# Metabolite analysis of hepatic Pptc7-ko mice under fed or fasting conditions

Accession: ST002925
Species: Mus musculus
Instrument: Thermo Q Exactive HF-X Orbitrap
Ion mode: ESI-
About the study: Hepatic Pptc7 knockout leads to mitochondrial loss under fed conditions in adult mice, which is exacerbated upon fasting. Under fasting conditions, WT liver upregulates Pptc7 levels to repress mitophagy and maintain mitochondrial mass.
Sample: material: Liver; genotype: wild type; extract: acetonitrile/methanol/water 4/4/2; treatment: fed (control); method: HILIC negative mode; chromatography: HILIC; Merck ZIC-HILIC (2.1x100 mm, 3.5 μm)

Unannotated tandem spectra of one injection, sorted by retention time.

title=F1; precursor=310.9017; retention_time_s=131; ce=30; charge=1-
peak_mz	norm. int.
292.891	0.564
274.881	1.000
232.924	0.017
END

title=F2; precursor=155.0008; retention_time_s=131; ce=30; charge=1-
peak_mz	norm. int.
136.936	0.059
59.013	1.000
58.983	0.011
END

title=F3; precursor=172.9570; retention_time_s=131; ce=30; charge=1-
peak_mz	norm. int.
172.957	0.132
154.946	1.000
76.969	0.012
71.013	0.011
END

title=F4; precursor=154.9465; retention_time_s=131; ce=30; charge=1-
peak_mz	norm. int.
154.946	0.661
136.936	0.051
59.013	1.000
END

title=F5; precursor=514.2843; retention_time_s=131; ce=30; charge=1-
peak_mz	norm. int.
514.284	1.000
END

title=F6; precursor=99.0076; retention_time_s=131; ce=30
peak_mz	norm. int.
99.008	1.000
84.011	0.022
71.013	0.271
55.018	0.487
END

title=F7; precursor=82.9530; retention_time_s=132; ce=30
peak_mz	norm. int.
82.953	1.000
66.958	0.036
END

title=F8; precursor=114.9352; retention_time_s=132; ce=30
peak_mz	norm. int.
114.935	1.000
97.930	0.018
END

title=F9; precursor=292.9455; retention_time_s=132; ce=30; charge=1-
peak_mz	norm. int.
274.881	1.000
232.924	0.123
END

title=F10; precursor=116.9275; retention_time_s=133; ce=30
peak_mz	norm. int.
116.928	1.000
99.925	0.096
71.049	0.088
59.013	0.009
END

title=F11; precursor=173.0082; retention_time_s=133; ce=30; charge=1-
peak_mz	norm. int.
155.946	0.015
154.947	1.000
76.969	0.012
END

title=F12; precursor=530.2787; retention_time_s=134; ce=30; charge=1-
peak_mz	norm. int.
530.279	1.000
512.785	0.015
512.172	0.006
451.784	0.005
414.822	0.011
413.824	0.013
412.826	0.005
393.850	0.009
339.084	0.005
226.945	0.009
226.933	0.006
122.975	0.008
END
